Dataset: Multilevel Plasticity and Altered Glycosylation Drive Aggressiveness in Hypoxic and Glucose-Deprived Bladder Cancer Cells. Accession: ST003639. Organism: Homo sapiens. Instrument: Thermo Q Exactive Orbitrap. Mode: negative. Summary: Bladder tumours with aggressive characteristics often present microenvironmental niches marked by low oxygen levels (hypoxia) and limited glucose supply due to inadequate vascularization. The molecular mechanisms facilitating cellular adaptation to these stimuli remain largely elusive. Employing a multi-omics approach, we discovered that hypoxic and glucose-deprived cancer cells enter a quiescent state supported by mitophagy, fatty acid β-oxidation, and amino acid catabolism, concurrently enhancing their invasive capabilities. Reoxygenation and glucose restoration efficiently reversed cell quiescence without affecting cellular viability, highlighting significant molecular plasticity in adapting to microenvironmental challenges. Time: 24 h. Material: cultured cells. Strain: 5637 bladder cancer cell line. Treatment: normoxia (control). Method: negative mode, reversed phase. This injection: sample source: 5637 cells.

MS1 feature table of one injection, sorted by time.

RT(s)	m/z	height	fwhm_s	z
260	172.1421	7.0e4	10	-
260	375.8171	6.0e4	10	-
261	222.9136	5.3e5	242	-
261	252.8302	1.2e5	250	-
261	243.9042	1.2e5	182	-
261	101.9239	7.6e4	77	-
261	169.9071	7.4e4	17	-
261	187.8685	6.5e4	38	-
261	313.8311	5.8e4	10	-
263	372.1354	4.7e5	7	-
263	310.1647	3.7e5	7	-
263	388.1077	3.6e5	7	-
263	278.1537	3.1e5	7	-
263	348.1620	2.3e5	7	-
263	472.0603	1.8e5	7	-
263	241.1451	1.4e5	12	-
263	175.8733	1.1e5	304	-
263	193.0505	1.0e5	7	-
263	238.8587	8.8e4	77	-
263	142.8680	5.8e4	12	-
264	456.2386	3.6e5	7	-
264	196.9263	1.1e5	270	-
264	226.9813	7.0e4	20	-
265	317.0339	3.5e5	6	-
265	301.0616	2.3e5	8	-
265	176.9615	1.8e5	18	-
265	214.8910	1.1e5	9	-
265	337.8925	9.5e4	88	-
265	187.8694	7.9e4	38	-
265	149.9125	7.2e4	22	-
265	407.7930	6.9e4	10	-
265	103.0391	6.6e4	34	-
265	318.9076	6.5e4	37	-
266	176.9602	1.8e5	186	-
266	201.1497	1.3e5	6	-
266	150.9203	1.1e5	208	-
266	186.8735	8.0e4	38	-
266	313.8216	6.7e4	14	-
266	75.0076	6.6e4	14	-
268	357.0628	2.4e5	8	-
268	226.9133	1.0e5	230	-
268	219.0512	9.3e4	480	-
268	338.8418	7.3e4	8	-
268	268.8747	6.7e4	21	-
268	310.9032	6.7e4	18	-
269	466.8180	4.7e5	196	-
269	330.8081	1.6e5	262	-
269	329.2345	1.4e5	8	-
269	360.8414	1.1e5	58	-
269	355.8935	6.3e4	21	-
270	308.9352	6.8e4	25	-
272	176.9690	8.0e4	86	-
273	298.8360	4.9e5	250	-
273	308.8993	1.6e5	192	-
273	323.8596	1.1e5	234	-
273	227.1293	1.1e5	8	-
273	438.8234	1.1e5	120	-
273	311.8711	1.0e5	233	-
273	177.9661	9.4e4	78	-
273	148.9424	8.1e4	68	-
273	316.8155	7.3e4	13	-
273	222.8636	7.3e4	26	-
273	169.8736	7.1e4	18	-
273	207.9762	6.0e4	9	-
274	369.8428	1.1e5	191	-
274	288.8075	9.3e4	50	-
274	306.8602	9.3e4	60	-
274	369.8731	9.2e4	177	-
274	296.8312	8.9e4	103	-
274	321.8993	7.6e4	9	-
274	309.8682	7.3e4	25	-
274	324.7916	7.0e4	20	-
274	159.9816	6.9e4	60	-
276	491.1212	4.8e5	7	1
276	238.9161	2.2e5	203	-
276	290.9349	1.0e5	195	-
276	230.9867	8.3e4	7	-
276	362.8757	6.7e4	9	-
277	242.9084	1.3e5	291	-
278	342.8246	1.7e5	238	-
278	215.0099	1.2e5	405	-
278	244.1382	9.7e4	5	-
278	403.8326	9.6e4	188	-
278	157.8625	6.4e4	13	-
278	119.9381	5.6e4	12	-
280	310.8952	1.0e5	219	-
280	168.9312	8.7e4	153	-
281	307.8679	5.5e5	303	-
281	333.2082	1.4e5	5	-
281	144.1105	7.0e4	44	-
281	299.8362	6.6e4	21	-
282	438.8578	9.9e4	196	-
282	384.8481	9.1e4	175	-
282	290.8043	7.7e4	21	-
282	165.0405	6.6e4	24	-
283	327.0456	5.5e5	9	1
283	387.8432	8.0e4	29	-
285	262.8595	2.5e5	233	-
285	308.7705	9.8e4	200	-
285	378.8464	9.5e4	55	-
285	376.8524	6.4e4	8	-
285	146.0242	6.0e4	16	-
285	190.9192	5.3e4	8	-
286	287.7994	2.5e5	199	-
286	353.2347	1.7e5	7	-
286	190.9481	1.1e5	5	-
286	186.8560	7.2e4	29	-
286	257.9548	6.6e4	13	-
286	175.0177	5.9e4	22	-
286	189.8491	5.8e4	14	-
287	303.9128	1.3e5	346	-
287	193.9109	7.7e4	26	-
287	169.9071	7.1e4	21	-
287	338.8419	6.1e4	10	-
289	359.9949	1.7e5	7	-
289	178.9854	7.3e4	17	-
289	296.8842	6.0e4	12	-
290	229.1449	5.7e5	7	-
290	434.8691	1.8e5	260	-
290	440.8165	1.3e5	195	-
290	146.9442	8.7e4	202	-
290	375.8168	8.4e4	54	-
291	192.9325	1.3e5	252	-
291	241.1451	1.2e5	22	-
291	482.8113	5.9e4	13	-
293	400.2718	1.5e5	9	-
293	296.9485	6.7e4	17	-
293	144.9587	5.9e4	20	-
294	467.8356	1.3e5	157	-
294	214.8906	1.0e5	21	-
294	100.9525	9.7e4	202	-
294	397.0275	9.1e4	7	-
294	178.9235	8.7e4	144	-
294	353.8710	7.9e4	9	-
294	296.9826	6.9e4	13	-
294	424.7848	6.9e4	64	-
294	169.8872	6.4e4	13	-
295	178.9157	4.4e5	253	-
295	256.1925	3.6e5	5	-
295	338.8901	1.7e5	111	-
295	353.8499	1.5e5	179	-
295	387.8599	1.0e5	165	-
295	315.8054	1.0e5	181	-
295	199.8943	7.1e4	30	-
295	341.8373	5.9e4	9	-
297	203.9368	1.9e5	314	-
297	316.8703	7.8e4	47	-
297	333.7926	7.6e4	56	-
297	147.0135	7.0e4	10	-
297	335.8820	6.2e4	8	-
298	455.7925	7.6e4	30	-
298	311.8595	6.8e4	25	-
298	208.9174	6.2e4	9	-
298	307.9378	6.0e4	8	-
299	197.0203	1.9e5	7	-
299	310.9027	7.8e4	20	-
299	372.9894	7.6e4	46	-
299	308.9354	6.0e4	13	-
300	450.8459	3.3e5	192	-
300	224.9795	1.6e5	9	-
300	464.8234	9.1e4	64	-
300	135.9703	7.2e4	12	-
300	174.9333	6.4e4	16	-
302	127.1121	1.1e5	7	-
302	292.8917	1.1e5	181	-
302	289.9386	9.8e4	200	-
302	418.8961	7.8e4	56	-
302	249.8699	7.8e4	22	-
303	139.1122	2.4e5	7	-
303	367.0132	1.0e5	5	-
303	222.8995	9.4e4	115	-
303	296.8405	7.4e4	7	-
303	201.1496	6.9e4	14	-
303	313.8216	6.8e4	24	-
303	308.9080	6.5e4	38	-
304	140.9854	4.5e5	490	-
304	215.1654	2.1e5	10	-
304	354.8681	1.9e5	169	-
304	213.1499	1.1e5	8	-
304	534.8061	1.0e5	165	-
304	305.9185	9.2e4	101	-
306	340.8368	4.7e5	254	-
306	335.8630	3.9e5	248	-
306	314.1985	2.8e5	5	-
306	388.8752	2.8e5	204	-
306	147.9414	1.9e5	278	-
306	179.0710	1.6e5	7	-
306	352.8522	1.4e5	212	-
306	266.8860	1.3e5	274	-
306	252.9040	1.0e5	177	-
306	150.9150	9.3e4	140	-
306	198.9075	8.7e4	77	-
306	75.0076	6.6e4	7	-
306	103.0391	6.2e4	12	-
307	293.9051	2.0e5	261	-
307	329.8456	9.9e4	190	-
308	227.1292	2.6e5	8	-
308	324.8650	1.2e5	140	-
310	297.1717	3.8e5	9	-
310	196.9210	1.6e5	298	-
311	318.8922	2.1e5	270	-
311	405.8654	1.0e5	195	-
311	299.8359	7.4e4	30	-
311	294.8800	7.4e4	20	-
311	318.9072	6.9e4	14	-
312	184.8764	2.0e5	324	-
312	217.8780	1.2e5	215	-
312	216.8854	1.0e5	251	-
312	190.9353	9.8e4	63	-
312	120.8980	9.7e4	205	-
312	192.9100	8.2e4	30	-
312	183.0043	7.4e4	12	-
312	165.0405	7.2e4	22	-
312	149.8867	7.0e4	29	-
312	186.8735	6.6e4	14	-
314	424.2485	5.0e5	8	-
314	552.2574	4.3e5	6	-
314	187.1338	3.3e5	8	-
314	185.1181	2.5e5	9	-
314	414.2874	2.2e5	6	-
314	216.8836	1.5e5	181	-
314	225.9092	1.2e5	169	-
314	214.8905	1.1e5	6	-
314	536.2322	1.0e5	5	-
314	157.8626	7.3e4	31	-
314	159.0658	6.8e4	18	-
314	144.1104	5.6e4	9	-
315	614.2283	4.8e5	8	-
315	601.1838	1.4e5	5	-
315	598.2507	1.3e5	5	-
315	714.1534	1.3e5	5	-
315	604.1993	1.0e5	5	-
315	199.1700	1.0e5	6	-
315	176.9060	8.1e4	9	-
315	113.0235	7.1e4	241	-
316	176.9615	1.9e5	51	-
316	118.9654	1.1e5	367	-
316	387.8427	6.7e4	22	-
316	167.9314	6.5e4	9	-
317	169.8872	1.0e5	83	-
317	148.9423	8.1e4	13	-
317	215.8692	7.5e4	8	-
317	189.8491	7.0e4	55	-
317	307.9382	6.3e4	7	-
317	162.0053	6.0e4	20	-
319	315.1824	2.5e5	7	-
319	166.0505	2.5e5	10	-
319	373.0223	1.6e5	5	-
319	174.9691	1.2e5	10	-
319	214.8979	1.1e5	8	-
319	211.1341	1.1e5	22	-
319	154.9469	9.8e4	396	-
319	174.9422	9.6e4	7	-
319	214.8618	8.6e4	9	-
319	308.8865	8.5e4	85	-
319	322.9177	8.1e4	54	-
319	187.8459	7.9e4	7	-
320	225.9269	5.2e5	128	-
320	309.8618	1.3e5	175	-
320	454.8222	1.0e5	129	-
320	449.8487	8.3e4	58	-
320	169.9684	5.9e4	8	-
321	230.8824	5.8e5	332	-
321	385.8457	2.4e5	301	-
321	176.9614	1.8e5	21	-
321	181.8998	1.2e5	416	-
321	128.9588	9.4e4	56	-
323	179.9218	2.3e5	231	-
323	324.8801	7.8e4	9	-
323	193.9108	7.7e4	26	-
323	132.9911	6.7e4	14	-
324	190.8584	3.1e5	296	-
324	292.8978	2.5e5	13	-
324	166.8914	2.3e5	211	-
324	188.8945	2.2e5	306	-
324	189.8650	1.5e5	370	-
324	298.9440	1.4e5	7	-
324	151.8963	1.2e5	299	-
324	187.8689	1.1e5	101	-
324	243.8992	8.3e4	21	-
324	288.8074	8.0e4	25	-
324	169.9071	6.7e4	29	-
325	141.9119	4.9e5	292	-
325	373.0975	2.9e5	16	-
325	198.8899	2.8e5	262	-
325	139.8721	2.4e5	162	-
325	205.9234	2.3e5	274	-
325	698.1779	1.6e5	8	-
325	134.8744	1.5e5	25	-
325	606.1969	9.8e4	6	-
325	731.1434	9.5e4	6	-
325	178.9201	9.1e4	104	-
325	187.8685	8.8e4	51	-
327	601.1837	6.0e5	9	1
327	598.2504	5.4e5	9	1
327	536.2312	4.4e5	6	-
327	138.9062	4.4e5	303	-
327	125.8982	4.2e5	286	-
327	195.8943	3.8e5	267	-
327	604.1993	3.2e5	8	-
327	940.5319	3.2e5	6	-
327	572.2446	3.0e5	8	-
327	528.2962	3.0e5	8	-
327	620.1709	2.7e5	9	-
327	536.2836	2.4e5	9	-
327	913.5132	2.3e5	6	-
327	130.8743	2.3e5	12	-
327	542.2281	2.2e5	8	-
327	590.2551	2.0e5	8	-
327	568.2314	1.7e5	8	-
327	556.1996	1.7e5	8	-
327	325.8343	1.6e5	208	-
327	151.9041	1.6e5	275	-
327	199.1701	1.6e5	6	-
327	143.9089	1.6e5	168	-
327	680.1833	1.6e5	6	-
327	202.9610	1.6e5	103	-
327	154.9736	1.5e5	9	-
327	631.2208	1.3e5	8	-
327	92.9190	1.3e5	48	-
327	582.1999	1.2e5	8	-
327	619.1749	1.2e5	6	-
327	729.1290	1.1e5	6	-
327	134.9138	1.1e5	127	-
327	161.9329	8.8e4	133	-
327	272.9600	8.0e4	46	-
328	265.8781	4.9e5	27	-
328	714.1537	4.4e5	9	1
328	230.9865	3.3e5	8	-
328	574.1661	3.1e5	9	-
328	652.1829	3.0e5	9	-
328	145.8616	3.0e5	173	-
328	730.1262	3.0e5	8	-
328	162.9314	2.3e5	330	-
328	569.2490	1.8e5	8	-
328	238.8587	1.8e5	10	-
328	267.8752	1.8e5	20	-
328	124.8849	1.5e5	29	-
328	240.8557	1.5e5	6	-
328	682.2161	1.4e5	8	-
328	184.9502	1.4e5	27	-
328	121.9059	1.2e5	158	-
328	591.1560	1.1e5	6	-
328	296.9823	1.1e5	9	-
328	628.2036	1.1e5	6	-
328	197.9635	9.9e4	39	-
328	744.1877	9.9e4	5	-
328	718.1754	9.7e4	5	-
328	178.8397	9.0e4	9	-
328	307.9382	8.3e4	12	-
328	211.0977	7.8e4	10	-
328	127.8805	6.5e4	14	-
329	223.0286	2.9e5	8	-
329	357.9792	2.4e5	8	-
329	327.0349	2.1e5	7	-
329	405.0124	2.1e5	7	-
329	329.0304	1.4e5	5	-
329	338.9851	1.1e5	5	-
329	340.9889	1.0e5	5	-
329	108.9877	8.0e4	8	-
331	186.8975	6.3e5	316	-
331	379.2501	1.7e5	5	-
331	214.8693	1.2e5	170	-
333	274.8920	1.0e5	220	-
333	273.0666	9.8e4	8	-
333	235.9266	6.8e4	13	-
333	154.8999	6.4e4	8	-
334	375.8170	7.9e4	61	-
334	214.8718	7.3e4	8	-
334	341.8481	7.1e4	62	-
334	333.7928	6.2e4	24	-
336	253.1452	3.9e5	8	-
336	209.1549	1.3e5	5	-
336	187.8539	8.8e4	43	-
336	193.9109	8.1e4	11	-
336	296.8312	7.4e4	39	-
336	242.9160	7.3e4	51	-
336	321.8738	6.5e4	11	-
336	482.8119	6.3e4	13	-
337	197.0203	2.2e5	8	-
337	255.1609	1.6e5	9	-
337	150.9150	1.0e5	83	-
337	185.0817	8.5e4	7	-
337	267.8986	8.3e4	29	-
337	171.0197	8.1e4	63	-
337	392.8487	8.1e4	8	-
337	245.9508	7.2e4	26	-
337	269.9369	6.9e4	16	-
337	256.8389	6.9e4	20	-
338	267.8490	9.7e4	224	-
338	378.8463	8.9e4	58	-
338	329.8455	8.4e4	61	-
340	534.8064	9.7e4	58	-
340	180.9125	8.7e4	71	-
340	322.8918	8.3e4	87	-
340	318.9071	7.2e4	20	-
340	264.8745	7.2e4	53	-
340	296.8407	7.0e4	13	-
340	148.9424	6.6e4	16	-
341	253.0513	3.0e5	7	-
